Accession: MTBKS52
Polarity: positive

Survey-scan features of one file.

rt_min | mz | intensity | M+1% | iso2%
0.05 | 139.964 | 2.1e1 | - | -
0.07 | 102.091 | 1.9e1 | - | -
0.10 | 135.948 | 1.6e1 | - | -
0.11 | 145.928 | 2.3e1 | - | -
0.15 | 115.963 | 1.3e1 | - | -
0.15 | 185.987 | 1.2e1 | - | -
0.20 | 135.944 | 1.9e1 | - | -
0.21 | 186.955 | 2.6e1 | - | -
0.21 | 145.962 | 1.6e1 | - | -
0.25 | 102.094 | 1.9e1 | - | -
0.27 | 145.926 | 2.2e1 | - | -
0.29 | 143.958 | 2.7e1 | - | -
0.31 | 145.935 | 2.9e1 | - | -
0.31 | 142.962 | 2.6e1 | - | -
0.33 | 135.942 | 1.5e1 | - | -
0.35 | 186.954 | 2.5e1 | - | -
0.36 | 155.000 | 2.7e1 | - | -
0.41 | 145.926 | 2.2e1 | - | -
0.42 | 185.982 | 1.4e1 | - | -
0.43 | 155.004 | 2.0e1 | - | -
0.44 | 118.940 | 1.4e1 | - | -
0.48 | 118.940 | 1.4e1 | - | -
0.48 | 111.023 | 1.0e1 | - | -
0.49 | 159.962 | 1.3e1 | - | -
0.49 | 114.971 | 1.0e1 | - | -
0.50 | 112.957 | 1.2e1 | - | -
0.52 | 117.935 | 2.8e1 | - | -
0.52 | 185.981 | 1.2e1 | - | -
0.53 | 130.970 | 3.5e1 | - | -
0.55 | 186.954 | 2.6e1 | - | -
0.55 | 114.966 | 1.8e1 | - | -
0.56 | 102.092 | 2.7e1 | - | -
0.60 | 112.960 | 1.1e1 | - | -
0.62 | 142.964 | 2.2e1 | - | -
0.65 | 143.955 | 1.7e1 | - | -
0.67 | 142.958 | 1.5e1 | - | -
0.67 | 100.930 | 1.0e1 | - | -
0.69 | 129.137 | 1.8e1 | - | -
0.69 | 147.053 | 4.5e1 | - | -
0.70 | 203.915 | 1.0e1 | - | -
0.71 | 452.899 | 5.8e1 | - | -
0.71 | 132.999 | 5.1e1 | - | -
0.71 | 497.906 | 5.1e1 | - | -
0.71 | 785.808 | 5.0e1 | - | -
0.71 | 871.807 | 4.7e1 | 60 | -
0.71 | 783.821 | 3.4e1 | - | -
0.71 | 758.818 | 3.3e1 | - | -
0.71 | 559.846 | 2.9e1 | - | -
0.71 | 814.796 | 2.8e1 | - | -
0.71 | 354.926 | 2.5e1 | - | -
0.71 | 186.957 | 2.3e1 | - | -
0.71 | 101.027 | 1.4e1 | - | -
0.72 | 127.024 | 5.7e1 | - | -
0.72 | 446.827 | 5.6e1 | - | -
0.72 | 645.847 | 5.5e1 | - | -
0.72 | 498.905 | 5.1e1 | - | -
0.72 | 786.806 | 5.1e1 | - | -
0.72 | 131.040 | 5.0e1 | - | -
0.72 | 105.005 | 4.7e1 | - | -
0.72 | 110.263 | 4.6e1 | - | -
0.72 | 117.947 | 4.4e1 | - | -
0.72 | 271.948 | 4.1e1 | - | -
0.72 | 481.855 | 3.8e1 | - | -
0.72 | 900.787 | 3.4e1 | - | -
0.72 | 727.842 | 3.2e1 | - | -
0.72 | 484.846 | 3.0e1 | - | -
0.72 | 470.915 | 2.6e1 | - | -
0.72 | 218.982 | 2.6e1 | - | -
0.72 | 468.909 | 2.5e1 | - | -
0.72 | 724.854 | 2.3e1 | - | -
0.72 | 330.860 | 1.9e1 | - | -
0.72 | 110.308 | 1.8e1 | - | -
0.72 | 1015.778 | 1.6e1 | - | -
0.72 | 972.771 | 1.2e1 | - | -
0.73 | 442.876 | 5.9e1 | - | -
0.73 | 482.850 | 4.9e1 | - | -
0.73 | 869.818 | 4.8e1 | - | -
0.73 | 152.036 | 3.6e1 | - | -
0.73 | 568.844 | 3.4e1 | - | -
0.73 | 171.066 | 2.6e1 | - | -
0.73 | 827.802 | 2.5e1 | - | -
0.73 | 759.810 | 2.0e1 | - | -
0.73 | 942.771 | 1.8e1 | - | -
0.74 | 301.898 | 5.6e1 | - | -
0.74 | 116.986 | 4.1e1 | - | -
0.74 | 156.016 | 2.0e1 | - | -
0.74 | 926.797 | 1.5e1 | - | -
0.74 | 102.019 | 1.0e1 | - | -
0.80 | 788.582 | 4.9e1 | - | -
0.92 | 265.015 | 5.9e1 | - | -
0.92 | 666.167 | 5.2e1 | - | -
0.93 | 219.093 | 5.8e1 | - | -
0.93 | 364.069 | 4.7e1 | - | -
0.93 | 115.041 | 3.0e1 | - | -
0.94 | 134.044 | 5.8e1 | - | -
0.94 | 152.055 | 5.7e1 | - | -
0.94 | 332.134 | 4.5e1 | - | -
0.94 | 1407.917 | 3.9e1 | - | -
0.94 | 272.167 | 3.4e1 | - | -
0.94 | 1123.272 | 1.8e1 | - | -
0.94 | 304.145 | 1.8e1 | - | -
0.95 | 396.039 | 5.3e1 | - | -
0.95 | 613.158 | 5.1e1 | - | -
0.95 | 354.102 | 4.3e1 | - | -
0.95 | 525.659 | 4.3e1 | - | -
0.95 | 175.113 | 3.1e1 | - | -
0.96 | 264.017 | 5.5e1 | - | -
0.96 | 1201.216 | 5.1e1 | - | -
0.96 | 1139.242 | 4.8e1 | - | -
0.96 | 776.112 | 4.4e1 | - | -
0.96 | 836.135 | 4.2e1 | - | -
0.96 | 576.094 | 3.6e1 | - | -
0.96 | 157.013 | 2.5e1 | - | -
0.97 | 843.141 | 3.5e1 | - | -
0.97 | 314.973 | 3.0e1 | - | -
0.98 | 501.034 | 4.5e1 | - | -
0.98 | 652.923 | 2.2e1 | - | -
0.98 | 120.063 | 1.3e1 | - | -
0.99 | 995.052 | 2.1e1 | - | -
1.00 | 212.842 | 2.4e1 | - | -
1.00 | 175.117 | 2.3e1 | - | -
1.01 | 157.008 | 2.2e1 | - | -
1.01 | 675.961 | 1.3e1 | - | -
1.01 | 227.016 | 5.1e1 | - | -
1.01 | 554.952 | 1.8e1 | - | -
1.01 | 143.032 | 1.7e1 | - | -
1.01 | 125.020 | 1.4e1 | - | -
1.02 | 174.892 | 2.6e1 | - | -
1.02 | 601.064 | 2.0e1 | - | -
1.02 | 105.107 | 1.9e1 | - | -
1.02 | 532.959 | 1.3e1 | - | -
1.03 | 169.011 | 3.3e1 | - | -
1.03 | 836.119 | 1.8e1 | - | -
1.03 | 838.114 | 9.6e0 | - | -
1.04 | 565.055 | 1.6e1 | - | -
1.05 | 843.163 | 2.1e1 | - | -
1.05 | 361.932 | 1.4e1 | - | -
1.05 | 561.048 | 1.0e1 | - | -
1.06 | 275.990 | 4.9e1 | - | -
1.07 | 147.074 | 3.6e1 | - | -
1.07 | 860.108 | 1.5e1 | - | -
1.07 | 396.038 | 4.0e1 | - | -
1.08 | 189.034 | 1.4e1 | - | -
1.09 | 230.993 | 2.6e1 | - | -
1.09 | 102.092 | 1.7e1 | - | -
1.10 | 261.046 | 3.0e1 | - | -
1.10 | 500.114 | 1.3e1 | - | -
1.12 | 229.976 | 1.7e1 | - | -
1.12 | 175.122 | 1.1e1 | - | -
1.13 | 334.968 | 1.4e1 | - | -
1.13 | 859.092 | 1.3e1 | - | -
1.14 | 277.030 | 5.6e1 | - | -
1.14 | 145.049 | 1.1e1 | - | -
1.15 | 321.961 | 2.5e1 | - | -
1.16 | 322.966 | 2.8e1 | - | -
1.16 | 291.021 | 2.5e1 | - | -
1.16 | 138.057 | 1.5e1 | - | -
1.16 | 530.069 | 1.1e1 | - | -
1.17 | 157.011 | 3.3e1 | - | -
1.17 | 116.037 | 1.3e1 | - | -
1.18 | 128.951 | 1.7e1 | - | -
1.18 | 219.021 | 1.2e1 | - | -
1.19 | 102.089 | 1.4e1 | - | -
1.19 | 202.956 | 1.1e1 | - | -
1.20 | 158.963 | 1.3e1 | - | -
1.21 | 113.963 | 1.6e1 | - | -
1.22 | 325.044 | 4.4e1 | - | -
1.22 | 362.996 | 3.7e1 | - | -
1.23 | 116.070 | 1.0e1 | - | -
1.23 | 366.099 | 1.1e1 | - | -
1.24 | 147.074 | 3.2e1 | - | -
1.25 | 275.999 | 3.8e1 | - | -
1.25 | 102.092 | 1.5e1 | - | -
1.25 | 138.053 | 1.1e1 | - | -
1.26 | 365.106 | 5.1e1 | - | -
1.28 | 383.077 | 4.6e1 | - | -
1.28 | 148.057 | 4.5e1 | - | -
1.29 | 397.035 | 1.9e1 | - | -
1.30 | 174.072 | 2.7e1 | - | -
1.30 | 338.097 | 1.7e1 | - | -
1.31 | 119.093 | 1.1e1 | - | -
1.31 | 406.999 | 1.0e1 | - | -
1.32 | 148.060 | 4.1e1 | - | -
1.32 | 133.057 | 2.5e1 | - | -
1.32 | 145.961 | 1.9e1 | - | -
1.33 | 136.060 | 4.9e1 | - | -
1.33 | 486.108 | 2.7e1 | - | -
1.34 | 112.052 | 3.7e1 | - | -
1.34 | 127.038 | 2.0e1 | - | -
1.34 | 124.039 | 2.6e1 | - | -
1.35 | 141.960 | 3.3e1 | - | -
1.36 | 230.994 | 3.8e1 | - | -
1.36 | 287.968 | 1.6e1 | - | -
1.37 | 452.998 | 1.6e1 | - | -
1.39 | 189.038 | 2.0e1 | - | -
1.39 | 102.094 | 1.8e1 | - | -
1.40 | 365.101 | 2.9e1 | - | -
1.41 | 277.034 | 5.2e1 | - | -
1.41 | 419.970 | 2.6e1 | - | -
1.41 | 492.168 | 1.1e1 | - | -
